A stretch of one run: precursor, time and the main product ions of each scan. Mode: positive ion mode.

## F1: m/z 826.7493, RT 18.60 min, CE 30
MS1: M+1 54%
mz	88.112	184.073	250.254
Rel. Int.	999	33	55

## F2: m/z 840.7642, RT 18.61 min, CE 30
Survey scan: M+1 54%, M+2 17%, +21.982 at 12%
mz	102.127	184.072	238.253	250.253	251.256	252.254	332.743	660.659	741.040
Rel. Int.	999	50	83	298	241	52	51	79	54

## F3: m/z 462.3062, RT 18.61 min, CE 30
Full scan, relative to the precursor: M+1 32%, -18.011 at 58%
mz	59.060	88.112	94.934	102.128	107.977
Rel. Int.	343	999	279	758	263

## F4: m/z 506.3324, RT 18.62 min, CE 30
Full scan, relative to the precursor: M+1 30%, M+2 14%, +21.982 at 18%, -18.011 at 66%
mz	59.060	88.112	111.080	456.534
Rel. Int.	171	999	146	164

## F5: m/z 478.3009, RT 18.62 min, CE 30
mz	59.061	88.112
Rel. Int.	36	999

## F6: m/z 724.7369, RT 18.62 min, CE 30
mz	90.914	102.128	214.999	260.194	523.996	538.098
Rel. Int.	884	999	919	935	949	936

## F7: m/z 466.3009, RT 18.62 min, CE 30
mz	81.166	88.112	95.385	141.363	192.814	292.461	434.569
Rel. Int.	528	999	558	548	563	560	639

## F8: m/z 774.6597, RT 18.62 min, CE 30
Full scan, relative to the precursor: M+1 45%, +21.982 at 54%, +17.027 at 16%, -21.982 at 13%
mz	184.073	222.178	281.856	386.729
Rel. Int.	999	315	301	340

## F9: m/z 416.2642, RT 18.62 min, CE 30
mz	59.061	88.112	119.086	184.039
Rel. Int.	217	999	295	208

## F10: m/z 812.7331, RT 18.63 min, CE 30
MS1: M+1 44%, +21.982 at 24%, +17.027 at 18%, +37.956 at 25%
mz	95.526	109.101	118.718	136.610	184.074	194.347	197.081
Rel. Int.	235	350	245	235	999	256	747

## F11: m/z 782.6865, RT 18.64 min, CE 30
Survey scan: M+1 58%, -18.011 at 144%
mz	184.074	217.072	342.191	365.405	689.544	754.600
Rel. Int.	999	582	543	561	603	974

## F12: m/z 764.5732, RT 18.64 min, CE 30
mz	88.112	102.127	477.166
Rel. Int.	242	999	63

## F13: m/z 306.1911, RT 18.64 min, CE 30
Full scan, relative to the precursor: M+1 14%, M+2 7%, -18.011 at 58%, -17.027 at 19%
mz	52.503	59.776	75.011	81.271	84.951	184.761	221.395
Rel. Int.	999	968	922	922	891	849	946

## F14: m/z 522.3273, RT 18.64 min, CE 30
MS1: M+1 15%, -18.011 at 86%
mz	88.112	94.951	102.128	294.316	342.863
Rel. Int.	999	564	854	573	602

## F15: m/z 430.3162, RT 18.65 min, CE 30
mz	88.112	143.823	239.220	358.920
Rel. Int.	999	256	240	278

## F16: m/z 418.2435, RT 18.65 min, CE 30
mz	52.036	68.367	69.286	88.112	95.205	95.550	102.127	124.792	210.548	316.528
Rel. Int.	177	162	157	999	173	172	189	204	190	207

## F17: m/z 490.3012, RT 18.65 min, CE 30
mz	83.068	88.112	92.016	163.868
Rel. Int.	187	999	204	207

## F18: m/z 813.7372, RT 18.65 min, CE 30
mz	95.085	184.074	197.081	311.248	369.284	452.445
Rel. Int.	110	190	999	85	101	101

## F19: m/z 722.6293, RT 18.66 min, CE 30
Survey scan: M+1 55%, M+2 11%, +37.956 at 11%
mz	86.302	95.967	114.117	188.333
Rel. Int.	902	875	918	999

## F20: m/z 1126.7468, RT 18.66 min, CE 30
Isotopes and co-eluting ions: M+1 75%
mz	119.085	133.065	261.109	405.046	517.351
Rel. Int.	999	243	54	60	129

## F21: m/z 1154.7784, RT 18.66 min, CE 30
mz	133.065	184.072	245.116	301.309	311.730	363.173	367.284	517.356	635.428	980.906
Rel. Int.	999	269	430	229	228	557	380	747	447	237

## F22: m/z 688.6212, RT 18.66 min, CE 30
mz	89.060	133.086	177.111	342.867	688.631
Rel. Int.	664	461	173	164	999

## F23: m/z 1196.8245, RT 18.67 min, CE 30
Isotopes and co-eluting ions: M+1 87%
mz	127.625	215.454	250.075	1130.382
Rel. Int.	919	723	815	999

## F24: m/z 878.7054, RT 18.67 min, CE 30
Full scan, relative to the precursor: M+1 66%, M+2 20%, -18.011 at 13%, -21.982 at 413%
mz	184.074	186.936	224.821	878.704
Rel. Int.	99	50	45	999

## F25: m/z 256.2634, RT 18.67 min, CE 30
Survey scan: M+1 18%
mz	92.117	194.010	256.263
Rel. Int.	116	141	999

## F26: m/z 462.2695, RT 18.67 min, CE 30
mz	88.112	102.128	119.888	231.931
Rel. Int.	999	673	228	246

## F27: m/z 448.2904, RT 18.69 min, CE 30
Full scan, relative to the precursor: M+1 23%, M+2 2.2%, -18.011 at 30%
mz	59.060	88.112	102.128	125.329	174.500
Rel. Int.	237	999	148	112	130

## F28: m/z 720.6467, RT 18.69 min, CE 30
mz	81.070	82.952	85.866	95.085	121.101	135.117	283.227	311.052	477.399	491.411	720.652
Rel. Int.	151	136	130	124	203	162	191	134	148	174	999

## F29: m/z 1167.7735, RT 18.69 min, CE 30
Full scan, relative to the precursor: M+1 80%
mz	217.278	576.093	598.657	645.042
Rel. Int.	840	849	839	999

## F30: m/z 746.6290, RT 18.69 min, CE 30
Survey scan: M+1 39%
mz	88.986	89.060	95.086	109.101	121.101	133.086	184.075	503.408	505.422	517.426	605.549
Rel. Int.	387	936	568	756	522	999	471	613	549	654	433

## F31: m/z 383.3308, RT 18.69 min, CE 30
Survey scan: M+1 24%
mz	88.112	247.239	299.731	383.330
Rel. Int.	233	205	171	999

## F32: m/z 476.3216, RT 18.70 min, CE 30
mz	59.060	74.096	88.112	97.064	102.128
Rel. Int.	538	615	999	360	379

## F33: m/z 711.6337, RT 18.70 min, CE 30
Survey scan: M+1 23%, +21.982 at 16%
mz	224.274	238.254	250.254	308.780
Rel. Int.	294	412	999	327

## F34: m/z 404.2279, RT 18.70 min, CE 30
mz	86.377	88.112	91.268	146.761
Rel. Int.	184	999	174	171

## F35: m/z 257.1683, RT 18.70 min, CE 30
mz	59.737	128.398	171.243	175.092	257.168
Rel. Int.	126	126	142	129	999

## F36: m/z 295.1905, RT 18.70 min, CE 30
mz	55.980	90.882	107.873	187.002
Rel. Int.	909	887	999	969

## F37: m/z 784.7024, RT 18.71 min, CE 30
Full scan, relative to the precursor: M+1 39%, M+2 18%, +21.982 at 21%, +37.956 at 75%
mz	87.148	552.951	723.343
Rel. Int.	871	999	777

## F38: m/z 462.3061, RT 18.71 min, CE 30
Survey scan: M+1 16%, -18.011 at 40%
mz	74.097	88.112	102.128	174.067
Rel. Int.	233	999	679	241

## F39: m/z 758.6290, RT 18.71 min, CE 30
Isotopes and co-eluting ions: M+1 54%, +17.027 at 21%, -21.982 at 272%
mz	95.085	121.101	184.074	229.971	572.405
Rel. Int.	752	806	999	654	715

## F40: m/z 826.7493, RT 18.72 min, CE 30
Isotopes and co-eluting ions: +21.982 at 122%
mz	88.112	184.074	298.997	334.990
Rel. Int.	845	999	698	683

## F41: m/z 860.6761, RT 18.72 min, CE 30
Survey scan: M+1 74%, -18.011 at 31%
mz	104.896	119.086	184.073	186.119	233.862	662.249	823.349
Rel. Int.	218	252	999	227	235	322	249

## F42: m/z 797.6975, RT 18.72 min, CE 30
mz	111.080	184.074	314.725	695.836
Rel. Int.	476	999	452	470

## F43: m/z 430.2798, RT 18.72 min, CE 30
mz	74.096	88.112	102.127	182.131	208.836	330.971
Rel. Int.	432	999	409	273	334	273

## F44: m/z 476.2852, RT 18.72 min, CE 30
mz	59.060	74.096	88.112	170.058
Rel. Int.	418	296	999	240

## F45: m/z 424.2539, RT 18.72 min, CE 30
mz	80.961	89.060	133.087	239.148	375.058
Rel. Int.	459	898	999	553	422

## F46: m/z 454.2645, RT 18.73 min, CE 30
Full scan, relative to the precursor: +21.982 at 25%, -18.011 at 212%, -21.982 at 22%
mz	64.236	71.705	79.467	88.113	145.542	155.769	232.384	290.942
Rel. Int.	831	807	715	999	886	848	786	931

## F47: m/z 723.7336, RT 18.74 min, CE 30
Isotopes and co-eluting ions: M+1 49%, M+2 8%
mz	88.112	250.252
Rel. Int.	999	54

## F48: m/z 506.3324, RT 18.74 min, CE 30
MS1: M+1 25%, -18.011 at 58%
mz	54.468	59.060	70.194	88.112
Rel. Int.	206	327	226	999

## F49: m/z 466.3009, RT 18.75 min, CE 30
mz	74.096	174.922	244.890	435.938
Rel. Int.	999	717	868	788

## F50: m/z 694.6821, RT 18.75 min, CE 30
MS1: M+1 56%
mz	109.937	165.923	301.169	409.330
Rel. Int.	467	453	412	999

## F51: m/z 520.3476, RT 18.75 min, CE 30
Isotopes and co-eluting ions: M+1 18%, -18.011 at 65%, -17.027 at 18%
mz	59.060	63.004	88.112	102.128
Rel. Int.	327	357	999	801

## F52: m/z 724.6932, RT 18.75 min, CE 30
mz	86.105	88.112	89.116	250.256	290.151	357.902	707.094	723.152
Rel. Int.	52	999	124	81	50	51	60	54

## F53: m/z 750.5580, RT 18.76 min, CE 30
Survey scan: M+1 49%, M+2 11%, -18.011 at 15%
mz	88.112	472.905
Rel. Int.	999	30

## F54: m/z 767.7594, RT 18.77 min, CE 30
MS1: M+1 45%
mz	102.128	215.967	236.255	385.964
Rel. Int.	999	205	209	210

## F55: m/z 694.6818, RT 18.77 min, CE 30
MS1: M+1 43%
mz	122.797	171.680	450.861
Rel. Int.	949	909	999

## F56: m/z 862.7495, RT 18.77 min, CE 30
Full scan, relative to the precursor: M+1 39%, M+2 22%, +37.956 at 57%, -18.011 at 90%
mz	104.023	184.074	440.976	734.137
Rel. Int.	426	999	484	524

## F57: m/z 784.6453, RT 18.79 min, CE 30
mz	107.086	135.117	184.073	201.165	465.394	519.445
Rel. Int.	339	356	700	452	999	583

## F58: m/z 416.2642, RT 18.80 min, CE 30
mz	52.111	53.546	68.403	88.112	102.128	106.782	120.089	136.733	297.614	351.589
Rel. Int.	193	217	227	999	200	222	224	212	188	218

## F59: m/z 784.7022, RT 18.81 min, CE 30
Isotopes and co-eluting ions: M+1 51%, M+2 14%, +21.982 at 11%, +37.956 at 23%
mz	121.102	133.112	184.074	340.222	465.397	519.442
Rel. Int.	702	384	999	403	764	716

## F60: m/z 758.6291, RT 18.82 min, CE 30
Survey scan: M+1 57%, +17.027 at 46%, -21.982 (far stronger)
mz	113.060	184.073	215.106	446.133	618.688
Rel. Int.	999	999	504	513	476

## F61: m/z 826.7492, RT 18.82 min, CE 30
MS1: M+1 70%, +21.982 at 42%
mz	88.112	176.902	184.074	280.834	346.091	409.073	646.366
Rel. Int.	999	262	579	284	271	332	306

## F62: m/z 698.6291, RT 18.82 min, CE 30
mz	238.253	250.253	251.236	268.263	278.284	279.267	286.274	296.295	314.306	412.415	644.639	662.644	680.654	681.654
Rel. Int.	60	273	95	567	115	58	243	317	107	41	44	275	999	78

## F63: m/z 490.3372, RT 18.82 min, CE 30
mz	55.300	57.640	59.453	67.314	88.112	101.630	102.129	192.412	314.531
Rel. Int.	149	162	138	141	999	156	152	149	144

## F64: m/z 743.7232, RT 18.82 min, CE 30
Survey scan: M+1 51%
mz	107.384	174.558	182.580	207.772	368.288	623.425
Rel. Int.	904	893	924	831	837	999

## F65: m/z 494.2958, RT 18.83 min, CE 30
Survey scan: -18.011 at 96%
mz	56.328	86.346	89.235	102.127	110.298	118.156	157.640	297.224
Rel. Int.	642	497	529	999	640	530	655	545

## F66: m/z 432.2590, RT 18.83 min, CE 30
mz	54.455	74.096	88.112	102.128	113.802	155.637	234.409	251.349	309.593
Rel. Int.	123	130	999	187	104	113	96	96	99

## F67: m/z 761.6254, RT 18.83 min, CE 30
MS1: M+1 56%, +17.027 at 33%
mz	91.042	94.702	104.737	160.518	172.501	184.073	221.458	280.678	281.469	761.624
Rel. Int.	228	251	225	220	194	291	265	224	213	999

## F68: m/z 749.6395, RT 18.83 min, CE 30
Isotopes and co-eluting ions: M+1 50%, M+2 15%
mz	88.112	119.426
Rel. Int.	999	67

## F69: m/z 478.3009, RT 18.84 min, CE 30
mz	88.112
Rel. Int.	999

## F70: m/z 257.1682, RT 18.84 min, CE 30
mz	69.961	167.149	257.167
Rel. Int.	136	136	999

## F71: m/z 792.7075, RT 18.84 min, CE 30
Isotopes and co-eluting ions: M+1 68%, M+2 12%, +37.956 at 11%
mz	96.110	102.127	184.073	322.396
Rel. Int.	200	999	497	224

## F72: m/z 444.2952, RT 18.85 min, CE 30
mz	60.596	77.915	88.112	102.128
Rel. Int.	285	300	999	695

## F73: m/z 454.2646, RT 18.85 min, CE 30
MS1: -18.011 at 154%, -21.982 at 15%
mz	75.010	88.112	103.538	133.715	198.792
Rel. Int.	463	999	526	589	608

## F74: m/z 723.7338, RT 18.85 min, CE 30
mz	88.113	184.074	208.242	384.068
Rel. Int.	999	931	665	754

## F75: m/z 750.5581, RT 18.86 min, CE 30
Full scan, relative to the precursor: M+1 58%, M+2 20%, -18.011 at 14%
mz	88.112
Rel. Int.	999

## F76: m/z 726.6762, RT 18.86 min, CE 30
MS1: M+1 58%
mz	97.920	296.296	372.775	708.686
Rel. Int.	365	852	387	999

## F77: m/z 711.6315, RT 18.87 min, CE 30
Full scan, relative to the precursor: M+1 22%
mz	80.245	165.655	190.971	244.986
Rel. Int.	999	845	759	810

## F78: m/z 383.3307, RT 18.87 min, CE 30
mz	73.090	95.086	108.070	112.888	154.043	293.009	383.329
Rel. Int.	129	181	157	142	139	148	999

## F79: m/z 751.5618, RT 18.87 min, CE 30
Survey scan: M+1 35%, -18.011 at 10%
mz	88.112	89.115	138.165	182.171	209.063	280.735	409.425	463.692
Rel. Int.	999	89	49	54	54	55	54	50

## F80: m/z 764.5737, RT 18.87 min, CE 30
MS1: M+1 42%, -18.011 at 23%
mz	93.890	102.127	112.879	599.103
Rel. Int.	57	999	55	50

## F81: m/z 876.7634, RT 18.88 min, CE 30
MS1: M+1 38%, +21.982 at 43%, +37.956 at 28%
mz	184.074	211.083	629.105	768.931
Rel. Int.	999	140	146	181

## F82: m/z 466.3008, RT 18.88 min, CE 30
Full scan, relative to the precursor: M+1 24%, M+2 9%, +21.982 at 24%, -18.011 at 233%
mz	88.112	100.912	120.145	151.118	234.927	317.661
Rel. Int.	999	659	546	631	584	723

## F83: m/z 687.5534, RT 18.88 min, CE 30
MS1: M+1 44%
mz	687.559
Rel. Int.	999

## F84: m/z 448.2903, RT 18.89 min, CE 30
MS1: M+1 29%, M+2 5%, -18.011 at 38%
mz	66.997	88.112	95.001	314.243
Rel. Int.	86	999	93	90

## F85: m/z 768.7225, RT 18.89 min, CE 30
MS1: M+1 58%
mz	88.112	117.717	184.075	187.717	482.557
Rel. Int.	999	75	141	85	87

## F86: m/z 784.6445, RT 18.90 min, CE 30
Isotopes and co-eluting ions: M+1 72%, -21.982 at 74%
mz	91.991	95.904	167.802	184.073	400.928	458.999	555.439
Rel. Int.	681	731	630	949	735	819	999

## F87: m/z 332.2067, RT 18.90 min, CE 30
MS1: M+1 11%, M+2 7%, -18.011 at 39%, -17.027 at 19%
mz	88.112	97.297	129.069	139.543	169.085
Rel. Int.	999	414	437	411	515

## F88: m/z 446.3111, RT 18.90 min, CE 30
mz	50.600	71.447	72.643	77.654	88.112	96.804	102.128	122.214	125.631	160.507
Rel. Int.	122	130	136	124	999	150	319	122	133	120

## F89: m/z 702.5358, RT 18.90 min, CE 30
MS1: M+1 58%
mz	89.060	102.917	108.994	133.086	140.907	184.072	311.245	381.087
Rel. Int.	763	432	436	999	452	484	603	466

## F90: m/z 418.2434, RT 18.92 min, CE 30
mz	59.060	74.096	88.112	102.127	257.003
Rel. Int.	390	277	999	399	294

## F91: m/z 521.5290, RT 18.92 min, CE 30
mz	69.070	71.085	85.101	88.112	88.990	97.064	97.101	99.044	111.117	219.161	493.872
Rel. Int.	353	470	571	876	451	413	999	461	653	368	388

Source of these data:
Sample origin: Caenorhabditis elegans
Instrument: Thermo Orbitrap ID-X Tribrid
Sample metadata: time: day 1 adult; genotype: osm-8(dr170) ptr-23(dr180) double mutant; material: whole worms (day 1 adults); medium: NGM plates with OP50, 51 mM NaCl; method: positive mode lipidomics, C18; chromatography: Reversed phase; Thermo Accucore Vanquish C18+ UHPLC (100 x 2.1mm, 1.5um)
Title: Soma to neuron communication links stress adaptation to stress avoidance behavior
